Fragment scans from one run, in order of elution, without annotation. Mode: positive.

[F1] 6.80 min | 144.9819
<pre>
100.1120 / 20
103.9555 / 11
121.9661 / 100
144.9821 / 7
</pre>

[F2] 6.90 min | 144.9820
<pre>
100.1121 / 17
103.9555 / 11
121.9661 / 100
144.9821 / 8
</pre>

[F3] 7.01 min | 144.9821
<pre>
100.1121 / 23
103.9555 / 11
121.9661 / 100
144.9821 / 8
</pre>

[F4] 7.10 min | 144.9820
<pre>
100.1121 / 19
103.9555 / 11
121.9661 / 100
144.9821 / 8
</pre>

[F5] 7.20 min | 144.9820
<pre>
100.1120 / 16
103.9555 / 11
121.9661 / 100
144.9821 / 8
</pre>

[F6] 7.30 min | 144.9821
<pre>
100.1121 / 15
103.9556 / 11
121.9662 / 100
144.9822 / 8
</pre>

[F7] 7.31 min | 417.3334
<pre>
249.0673 / 8
305.1297 / 11
361.1927 / 18
417.3338 / 100
</pre>

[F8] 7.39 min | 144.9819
<pre>
100.1120 / 16
103.9554 / 12
121.9660 / 100
144.9820 / 8
</pre>

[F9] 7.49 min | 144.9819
<pre>
100.1121 / 14
103.9555 / 11
121.9661 / 100
144.9821 / 8
</pre>

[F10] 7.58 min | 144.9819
<pre>
100.1121 / 12
103.9555 / 12
121.9661 / 100
144.9821 / 9
</pre>

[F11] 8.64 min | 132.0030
<pre>
86.0967 / 3
88.0043 / 100
89.0023 / 20
90.9767 / 36
97.0095 / 64
98.0072 / 20
106.0148 / 3
111.0203 / 7
115.9642 / 45
117.9593 / 6
121.9665 / 3
</pre>

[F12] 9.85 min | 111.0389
<pre>
78.9987 / 3
79.0180 / 7
87.0040 / 30
88.0042 / 100
90.9476 / 3
94.0287 / 2
96.0093 / 2
97.0095 / 54
99.0137 / 4
106.0145 / 3
</pre>

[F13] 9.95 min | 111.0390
<pre>
79.0180 / 29
83.0605 / 5
87.0041 / 22
88.0042 / 100
88.0230 / 25
90.9476 / 2
94.0286 / 9
97.0095 / 68
99.0134 / 4
</pre>

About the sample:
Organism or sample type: Homo sapiens
Instrument: Q Exactive
Preparation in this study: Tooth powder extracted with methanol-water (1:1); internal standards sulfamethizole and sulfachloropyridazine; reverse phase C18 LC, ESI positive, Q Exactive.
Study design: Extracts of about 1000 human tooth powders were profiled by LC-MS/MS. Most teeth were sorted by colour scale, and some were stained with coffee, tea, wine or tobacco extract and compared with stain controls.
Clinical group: no disease reported
Material: tooth powder
Extract: methanol-water (1:1)
Method: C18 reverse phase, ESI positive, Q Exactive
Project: phase2 1000 teeth
Accession: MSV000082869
